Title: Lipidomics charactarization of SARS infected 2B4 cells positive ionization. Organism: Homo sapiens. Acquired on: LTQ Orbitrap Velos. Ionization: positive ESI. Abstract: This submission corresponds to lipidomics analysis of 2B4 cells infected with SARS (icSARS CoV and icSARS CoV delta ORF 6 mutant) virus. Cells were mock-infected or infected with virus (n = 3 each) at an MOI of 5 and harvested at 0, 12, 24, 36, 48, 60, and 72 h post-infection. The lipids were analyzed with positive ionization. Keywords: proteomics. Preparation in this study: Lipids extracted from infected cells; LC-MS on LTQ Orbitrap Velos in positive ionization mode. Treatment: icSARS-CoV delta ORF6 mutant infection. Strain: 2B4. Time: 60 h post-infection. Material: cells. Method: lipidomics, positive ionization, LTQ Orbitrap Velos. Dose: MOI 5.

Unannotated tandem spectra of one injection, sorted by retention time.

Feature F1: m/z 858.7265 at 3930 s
184.0098 -- 100;
184.9028 -- 4;
282.9635 -- 7;
339.3195 -- 3;
549.4900 -- 15;
559.4858 -- 26;
561.5063 -- 12;
573.5092 -- 13;
575.5081 -- 4;
587.5176 -- 20;
599.5409 -- 4;
601.5250 -- 7;
603.5498 -- 40;
673.5734 -- 5;
696.7294 -- 4;
717.6890 -- 7;
823.7765 -- 4;
840.7560 -- 4;
841.7686 -- 25

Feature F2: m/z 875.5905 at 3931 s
322.0713 -- 9;
501.5660 -- 70;
519.5383 -- 100;
520.1586 -- 3;
575.5915 -- 7;
576.5405 -- 11;
578.5425 -- 4;
602.5627 -- 4;
603.6807 -- 5;
604.6215 -- 6;
646.4990 -- 4;
690.6928 -- 9;
857.8817 -- 4;
858.7122 -- 16

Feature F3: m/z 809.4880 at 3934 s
184.0105 -- 37;
339.9327 -- 10;
417.3998 -- 42;
435.4125 -- 100;
509.4801 -- 10;
510.4180 -- 7;
522.5315 -- 5;
523.4833 -- 12;
524.4929 -- 9;
535.5320 -- 24;
536.4659 -- 22;
537.4661 -- 48;
538.4873 -- 38;
549.4719 -- 15;
550.4509 -- 15;
551.5264 -- 13;
552.5013 -- 10;
563.5914 -- 10;
564.4562 -- 11;
565.5603 -- 4;
578.5742 -- 7;
625.5062 -- 13;
626.5389 -- 12;
628.5976 -- 6;
629.6177 -- 8;
646.7275 -- 4;
647.6337 -- 4;
655.6677 -- 5;
668.6506 -- 4;
684.6383 -- 7;
685.7380 -- 4;
749.5206 -- 81;
750.5380 -- 64;
790.9006 -- 5;
791.8331 -- 25;
792.5938 -- 24

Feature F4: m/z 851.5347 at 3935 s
184.0766 -- 10;
339.9813 -- 10;
459.5046 -- 54;
477.4844 -- 100;
523.4810 -- 9;
549.5471 -- 12;
550.5084 -- 21;
551.5262 -- 65;
552.5204 -- 39;
553.5577 -- 5;
564.6249 -- 7;
565.6550 -- 5;
566.7043 -- 4;
568.5248 -- 6;
576.5488 -- 8;
577.5318 -- 95;
578.5141 -- 71;
579.5316 -- 30;
580.6121 -- 14;
594.6012 -- 9;
595.5443 -- 8;
597.6085 -- 5;
605.5706 -- 11;
606.6489 -- 5;
652.5666 -- 15;
710.7119 -- 10;
720.7437 -- 4;
734.8699 -- 5;
764.5501 -- 4;
766.6537 -- 5;
791.6736 -- 19;
792.6824 -- 23;
793.7130 -- 8;
816.7957 -- 12;
833.5978 -- 29;
834.5620 -- 32

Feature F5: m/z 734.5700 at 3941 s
183.9982 -- 100;
185.0180 -- 5;
406.3465 -- 3;
463.2883 -- 14;
701.6113 -- 23;
716.6755 -- 7;
717.6707 -- 18;
719.6106 -- 6

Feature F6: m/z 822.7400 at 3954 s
521.5125 -- 30;
522.4943 -- 82;
523.4877 -- 86;
537.4954 -- 4;
548.5325 -- 10;
549.5107 -- 52;
550.5248 -- 75;
551.5058 -- 100;
552.2266 -- 4;
563.4623 -- 4;
575.5356 -- 11;
576.5421 -- 46;
577.5403 -- 67;
578.5468 -- 3;
579.4962 -- 4;
604.5731 -- 11;
605.5766 -- 18;
804.7407 -- 4;
805.7534 -- 42

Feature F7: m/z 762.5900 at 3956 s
184.0247 -- 100;
184.9948 -- 27;
186.0092 -- 10;
577.5480 -- 72;
621.6531 -- 6;
744.6253 -- 5

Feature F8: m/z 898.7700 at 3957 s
313.2155 -- 4;
314.2108 -- 4;
549.4612 -- 8;
550.5053 -- 23;
551.5089 -- 18;
575.5226 -- 7;
576.5461 -- 13;
577.5392 -- 16;
598.5280 -- 8;
599.5256 -- 13;
623.5432 -- 3;
624.5528 -- 10;
625.5472 -- 19;
626.5271 -- 14;
627.5549 -- 21;
652.6256 -- 4;
653.5618 -- 6;
863.7027 -- 5;
881.7892 -- 100

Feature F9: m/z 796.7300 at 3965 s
183.9678 -- 5;
459.2196 -- 5;
495.4624 -- 18;
496.4441 -- 53;
497.4209 -- 46;
521.4550 -- 13;
522.4640 -- 47;
523.4662 -- 66;
524.4752 -- 39;
525.4560 -- 40;
537.4857 -- 4;
549.5071 -- 20;
550.4904 -- 74;
551.4780 -- 100;
577.5068 -- 4;
578.5225 -- 17;
579.5319 -- 28;
655.5908 -- 3;
737.5176 -- 4;
779.6954 -- 24

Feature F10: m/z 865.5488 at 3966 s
339.9697 -- 11;
473.4982 -- 61;
491.5009 -- 100;
806.6942 -- 4;
848.4294 -- 10

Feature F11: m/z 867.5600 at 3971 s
339.9597 -- 12;
340.9794 -- 6;
342.0065 -- 8;
473.4936 -- 47;
474.5355 -- 29;
475.5266 -- 54;
491.5091 -- 74;
492.5156 -- 46;
493.5286 -- 100;
782.5782 -- 20;
807.6451 -- 3;
808.6800 -- 10;
849.4812 -- 8;
850.5051 -- 24

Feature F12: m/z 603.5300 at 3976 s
135.0767 -- 7;
149.0545 -- 8;
151.0782 -- 4;
161.1671 -- 3;
163.1126 -- 8;
165.1819 -- 4;
175.0805 -- 3;
177.1038 -- 3;
245.2256 -- 6;
247.2326 -- 19;
263.1963 -- 12;
265.2185 -- 100;
266.2025 -- 7;
267.2839 -- 11;
313.3191 -- 4;
319.3540 -- 16;
321.3437 -- 23;
323.3536 -- 4;
339.3663 -- 9;
341.2713 -- 39;
529.5696 -- 19;
547.6154 -- 7;
585.0927 -- 4;
585.8400 -- 6;
586.5585 -- 5;
594.7932 -- 4

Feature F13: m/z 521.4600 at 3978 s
109.0696 -- 12;
121.0613 -- 14;
123.0724 -- 18;
135.1369 -- 19;
137.1169 -- 18;
139.0801 -- 5;
149.1616 -- 13;
151.0797 -- 5;
163.1362 -- 8;
183.2153 -- 8;
193.1300 -- 5;
209.1969 -- 14;
211.2366 -- 56;
219.1873 -- 34;
219.8328 -- 4;
223.1505 -- 5;
237.2133 -- 100;
238.2551 -- 7;
239.2234 -- 12;
241.2305 -- 6;
247.2157 -- 6;
251.2519 -- 7;
255.2675 -- 17;
257.3244 -- 5;
265.2761 -- 35;
269.1981 -- 8;
283.3153 -- 5;
285.2510 -- 92;
293.1985 -- 12;
313.2872 -- 23;
447.4872 -- 11;
491.5406 -- 4;
502.5306 -- 18;
503.5093 -- 31;
504.4261 -- 16;
512.9025 -- 7

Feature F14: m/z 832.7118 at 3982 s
184.0133 -- 100;
184.9098 -- 5;
523.4714 -- 6;
533.4562 -- 6;
535.5118 -- 10;
537.5618 -- 3;
547.4391 -- 7;
549.6013 -- 3;
551.5994 -- 5;
559.5601 -- 7;
561.5060 -- 15;
563.5378 -- 12;
575.5475 -- 9;
577.5464 -- 27;
647.5988 -- 4;
691.7069 -- 6;
706.5376 -- 8;
745.5479 -- 4;
773.4457 -- 7;
815.8173 -- 13

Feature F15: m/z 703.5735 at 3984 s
184.0431 -- 100;
340.3888 -- 3;
364.3663 -- 11;
365.2712 -- 10;
685.6006 -- 18

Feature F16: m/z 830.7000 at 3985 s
183.9887 -- 100;
184.9143 -- 3;
499.5369 -- 4;
547.4998 -- 4;
548.5613 -- 8;
573.4855 -- 17;
574.5236 -- 23;
575.6146 -- 7;
576.5498 -- 5;
601.6047 -- 13;
602.5482 -- 12;
631.5718 -- 7;
645.6061 -- 7;
647.5358 -- 4;
668.6651 -- 16;
689.6422 -- 60;
705.5425 -- 4;
771.4838 -- 10;
811.7753 -- 6;
812.7943 -- 15;
813.7887 -- 3

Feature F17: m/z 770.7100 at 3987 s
184.0217 -- 20;
194.9316 -- 3;
433.2532 -- 5;
459.2579 -- 6;
495.4614 -- 20;
496.4719 -- 58;
497.4752 -- 64;
523.4894 -- 19;
524.5200 -- 77;
525.5011 -- 100;
526.2645 -- 4;
551.5452 -- 4;
552.5945 -- 17;
553.5422 -- 22;
599.5801 -- 5;
629.5958 -- 21;
711.5617 -- 9;
727.4940 -- 5;
753.6085 -- 7

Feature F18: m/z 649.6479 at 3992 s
127.1220 -- 11;
141.0759 -- 22;
155.0998 -- 27;
165.1221 -- 7;
169.1484 -- 36;
183.1248 -- 31;
184.0778 -- 5;
197.1872 -- 41;
211.1521 -- 40;
225.1874 -- 39;
239.2253 -- 59;
253.1627 -- 42;
257.2208 -- 9;
264.2649 -- 5;
265.2887 -- 10;
267.2427 -- 31;
281.2382 -- 19;
293.1381 -- 8;
295.3651 -- 11;
297.2299 -- 47;
311.3117 -- 6;
319.2419 -- 5;
337.3216 -- 63;
339.2758 -- 36;
340.0880 -- 5;
367.2919 -- 13;
375.3579 -- 97;
384.4429 -- 5;
393.3559 -- 100;
575.5746 -- 7;
593.3564 -- 14;
614.5048 -- 6;
619.7046 -- 11;
630.7349 -- 22;
631.6277 -- 71;
632.4998 -- 26

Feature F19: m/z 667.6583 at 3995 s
221.1132 -- 6;
244.2146 -- 11;
283.2090 -- 33;
284.1471 -- 6;
284.8608 -- 5;
309.2844 -- 16;
310.3439 -- 9;
311.2935 -- 17;
312.2331 -- 5;
313.3158 -- 6;
319.8161 -- 4;
339.1880 -- 5;
367.3176 -- 4;
383.3775 -- 4;
411.4655 -- 5;
415.1271 -- 4;
487.5316 -- 4;
539.6721 -- 5;
542.5359 -- 5;
543.5185 -- 21;
544.6467 -- 34;
547.1270 -- 8;
554.4177 -- 4;
555.3781 -- 8;
569.5808 -- 4;
596.5278 -- 5;
598.9095 -- 4;
607.5021 -- 7;
608.9468 -- 6;
611.4703 -- 15;
621.6677 -- 10;
631.4692 -- 4;
649.6108 -- 100;
650.5870 -- 27;
658.7802 -- 50;
659.4751 -- 11

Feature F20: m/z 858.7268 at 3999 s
183.9970 -- 100;
184.8358 -- 4;
282.9735 -- 11;
537.5234 -- 29;
573.4574 -- 3;
577.5261 -- 6;
585.4720 -- 7;
591.5861 -- 4;
594.5665 -- 3;
599.5528 -- 9;
601.5664 -- 3;
673.5933 -- 4;
717.7451 -- 5;
771.5060 -- 3;
823.9376 -- 3;
840.8986 -- 4;
841.7824 -- 19

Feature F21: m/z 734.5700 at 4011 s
184.0352 -- 100;
184.9842 -- 4;
406.3071 -- 4;
463.3139 -- 13;
701.6033 -- 24;
716.6905 -- 5;
717.6544 -- 17;
719.5990 -- 4

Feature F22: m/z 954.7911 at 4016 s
287.0432 -- 3;
311.3068 -- 4;
351.2590 -- 5;
603.6376 -- 6;
604.6552 -- 8;
605.7300 -- 3;
607.7115 -- 6;
609.5519 -- 74;
612.6412 -- 3;
625.6469 -- 26;
626.5438 -- 42;
627.6241 -- 4;
646.6037 -- 4;
649.5515 -- 3;
650.5677 -- 6;
653.6088 -- 4;
654.6210 -- 4;
655.7046 -- 4;
671.5789 -- 51;
672.5455 -- 100;
673.6649 -- 10;
697.5729 -- 61;
877.7770 -- 4;
936.4089 -- 4;
937.0388 -- 5;
937.9205 -- 59

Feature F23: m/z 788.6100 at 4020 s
184.0157 -- 100;
184.9620 -- 7;
603.5544 -- 88;
647.6080 -- 5;
729.4409 -- 3;
745.5511 -- 3;
770.6530 -- 4

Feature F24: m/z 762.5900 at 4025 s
184.0056 -- 100;
185.0025 -- 29;
186.0109 -- 12;
577.5615 -- 71;
621.5659 -- 5;
744.7547 -- 4

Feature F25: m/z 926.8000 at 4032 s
313.2471 -- 3;
314.2484 -- 3;
577.6104 -- 7;
578.5631 -- 18;
579.5762 -- 17;
603.6086 -- 4;
604.5840 -- 13;
605.5829 -- 14;
625.5628 -- 5;
626.5732 -- 17;
627.5785 -- 20;
652.5763 -- 12;
653.5905 -- 18;
891.8293 -- 5;
909.8583 -- 100

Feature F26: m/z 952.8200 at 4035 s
603.5790 -- 8;
604.5618 -- 22;
605.5591 -- 21;
651.5803 -- 8;
652.5595 -- 31;
653.5733 -- 38;
917.8158 -- 4;
935.8215 -- 100

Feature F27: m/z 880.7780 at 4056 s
311.2275 -- 5;
535.5406 -- 86;
575.5594 -- 10;
576.6055 -- 8;
579.5885 -- 4;
597.5135 -- 100;
598.5155 -- 93;
599.5133 -- 22;
600.5405 -- 13;
604.5833 -- 5;
607.6832 -- 3;
609.5619 -- 11;
621.4958 -- 7;
623.5507 -- 30;
624.5296 -- 18;
625.5421 -- 44;
626.5465 -- 41;
627.5693 -- 4;
821.6820 -- 16;
863.8138 -- 42

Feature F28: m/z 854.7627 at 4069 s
184.0272 -- 4;
311.2294 -- 5;
509.5278 -- 68;
510.5422 -- 94;
550.5092 -- 5;
551.5247 -- 4;
570.5027 -- 5;
571.5165 -- 29;
572.5054 -- 63;
573.5001 -- 24;
574.5244 -- 9;
575.5499 -- 4;
576.6484 -- 6;
577.6480 -- 5;
578.5573 -- 6;
596.5915 -- 6;
597.5363 -- 36;
598.5369 -- 100;
599.5531 -- 42;
600.5612 -- 54;
601.5652 -- 18;
609.5878 -- 7;
610.6338 -- 18;
625.5627 -- 4;
626.5942 -- 11;
627.5751 -- 3;
769.5336 -- 5;
795.7496 -- 6;
796.6547 -- 12;
797.5956 -- 4;
837.6020 -- 4;
838.7923 -- 52

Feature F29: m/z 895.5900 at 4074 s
283.0657 -- 3;
339.9747 -- 8;
341.1124 -- 4;
341.9877 -- 5;
419.4682 -- 3;
501.5587 -- 46;
502.5496 -- 29;
503.5420 -- 64;
519.5315 -- 71;
520.5777 -- 45;
521.5441 -- 100;
550.5892 -- 4;
611.5551 -- 8;
612.5911 -- 21;
613.5978 -- 16;
625.5710 -- 4;
626.5469 -- 9;
627.6322 -- 5;
635.6030 -- 12;
639.5017 -- 6;
810.6683 -- 9;
835.6622 -- 4;
836.8153 -- 4;
877.6050 -- 10;
878.6013 -- 24

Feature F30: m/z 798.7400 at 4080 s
496.4680 -- 4;
497.4484 -- 3;
523.5161 -- 27;
524.5145 -- 91;
525.4972 -- 100;
551.5261 -- 13;
552.5333 -- 51;
553.5031 -- 68

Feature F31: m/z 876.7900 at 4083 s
551.5628 -- 5;
552.5356 -- 9;
553.5369 -- 7;
574.5404 -- 8;
575.5457 -- 25;
576.5568 -- 53;
577.5612 -- 95;
578.5602 -- 42;
579.5634 -- 46;
601.5580 -- 11;
602.5581 -- 47;
603.5651 -- 73;
604.5710 -- 22;
605.5812 -- 30;
606.5435 -- 4;
631.6738 -- 5;
841.8188 -- 15;
859.8307 -- 100

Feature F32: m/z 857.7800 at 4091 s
183.9912 -- 6;
509.5213 -- 32;
510.5266 -- 46;
536.5425 -- 5;
575.5460 -- 3;
597.5176 -- 4;
598.5137 -- 9;
600.5568 -- 5;
601.5486 -- 14;
611.5671 -- 10;
612.5761 -- 24;
839.8314 -- 8;
840.7982 -- 100;
841.4801 -- 3

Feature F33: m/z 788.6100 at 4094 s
184.0528 -- 100;
185.0330 -- 7;
603.5807 -- 78;
604.3687 -- 3;
647.6279 -- 5;
729.5541 -- 5;
745.5745 -- 3;
770.5685 -- 6;
771.6495 -- 5

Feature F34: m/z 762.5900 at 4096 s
184.0188 -- 100;
185.0336 -- 27;
186.0049 -- 9;
378.3121 -- 3;
577.5533 -- 59;
621.5397 -- 4;
744.9711 -- 3

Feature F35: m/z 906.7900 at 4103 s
184.1347 -- 4;
240.2832 -- 4;
283.1287 -- 4;
286.9682 -- 4;
573.6642 -- 6;
574.5846 -- 12;
577.6721 -- 4;
578.7083 -- 6;
599.6182 -- 7;
600.6125 -- 12;
604.6327 -- 8;
605.6931 -- 23;
606.7248 -- 18;
607.6404 -- 23;
621.6553 -- 10;
622.6271 -- 15;
623.5634 -- 23;
624.5375 -- 17;
625.5414 -- 7;
626.6981 -- 4;
627.7203 -- 4;
633.7253 -- 5;
635.7200 -- 6;
646.6430 -- 12;
647.5812 -- 7;
649.5626 -- 100;
650.5596 -- 57;
651.6471 -- 3;
652.6063 -- 5;
678.7076 -- 5;
821.6124 -- 10;
847.6252 -- 13;
888.8408 -- 6;
889.8484 -- 21

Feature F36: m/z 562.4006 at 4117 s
125.0528 -- 7;
175.1125 -- 8;
219.2805 -- 10;
235.2383 -- 8;
248.1811 -- 7;
253.3086 -- 7;
261.1789 -- 9;
263.2433 -- 21;
265.2623 -- 7;
279.2790 -- 20;
280.3415 -- 25;
281.3495 -- 6;
295.2755 -- 9;
305.2448 -- 6;
307.3666 -- 9;
308.3343 -- 29;
320.3224 -- 10;
333.2182 -- 6;
340.3636 -- 11;
390.3883 -- 7;
399.3513 -- 9;
408.3878 -- 12;
421.4486 -- 6;
426.3251 -- 6;
434.5009 -- 7;
475.4481 -- 20;
502.4984 -- 7;
503.4713 -- 7;
506.3953 -- 8;
518.5171 -- 8;
519.4565 -- 8;
527.5621 -- 12;
543.7723 -- 9;
544.6411 -- 100;
545.5422 -- 61;
553.8535 -- 11

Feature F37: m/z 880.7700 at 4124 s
577.5560 -- 12;
578.5538 -- 6;
579.5726 -- 16;
580.5601 -- 20;
581.5600 -- 12;
599.5371 -- 100;
603.5643 -- 5;
605.5635 -- 6;
606.5834 -- 8;
607.5742 -- 7;
623.5441 -- 31;
625.5245 -- 47;
821.6799 -- 3;
863.8107 -- 8

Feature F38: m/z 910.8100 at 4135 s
282.9900 -- 23;
284.0058 -- 5;
313.2998 -- 7;
314.2839 -- 5;
564.6086 -- 5;
565.7170 -- 5;
579.5916 -- 7;
580.5714 -- 13;
606.6082 -- 4;
625.6392 -- 8;
626.5640 -- 23;
627.5372 -- 25;
628.5686 -- 28;
629.5821 -- 3;
649.7488 -- 20;
650.5728 -- 100;
651.5912 -- 11;
653.5607 -- 7;
654.6729 -- 12;
668.6011 -- 5;
892.7939 -- 13;
893.8638 -- 8;
910.8134 -- 81

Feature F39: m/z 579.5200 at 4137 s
121.1325 -- 4;
123.0873 -- 8;
135.0424 -- 9;
136.0871 -- 7;
137.1077 -- 8;
149.1157 -- 10;
150.1309 -- 5;
151.0954 -- 9;
152.1049 -- 4;
153.1481 -- 4;
163.1784 -- 4;
164.1478 -- 4;
165.1244 -- 7;
166.1803 -- 6;
221.1812 -- 5;
222.2015 -- 5;
239.2107 -- 62;
240.2164 -- 57;
241.2240 -- 15;
247.2185 -- 17;
248.2313 -- 23;
249.3112 -- 10;
265.2289 -- 70;
266.2453 -- 100;
267.2422 -- 54;
313.2711 -- 13;
314.3018 -- 19;
315.2802 -- 12;
321.2863 -- 13;
322.3661 -- 21;
323.2911 -- 14;
504.6515 -- 10;
505.5485 -- 16;
523.5945 -- 6;
561.4730 -- 6;
570.8854 -- 7

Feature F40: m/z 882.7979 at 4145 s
537.5624 -- 28;
577.5740 -- 7;
578.5730 -- 4;
597.5430 -- 5;
598.6093 -- 3;
599.5677 -- 71;
600.5528 -- 47;
601.5663 -- 3;
603.5438 -- 3;
604.5964 -- 2;
609.5627 -- 4;
625.5576 -- 42;
626.5683 -- 24;
627.5830 -- 5;
628.5664 -- 3;
865.8312 -- 14;
882.8020 -- 100
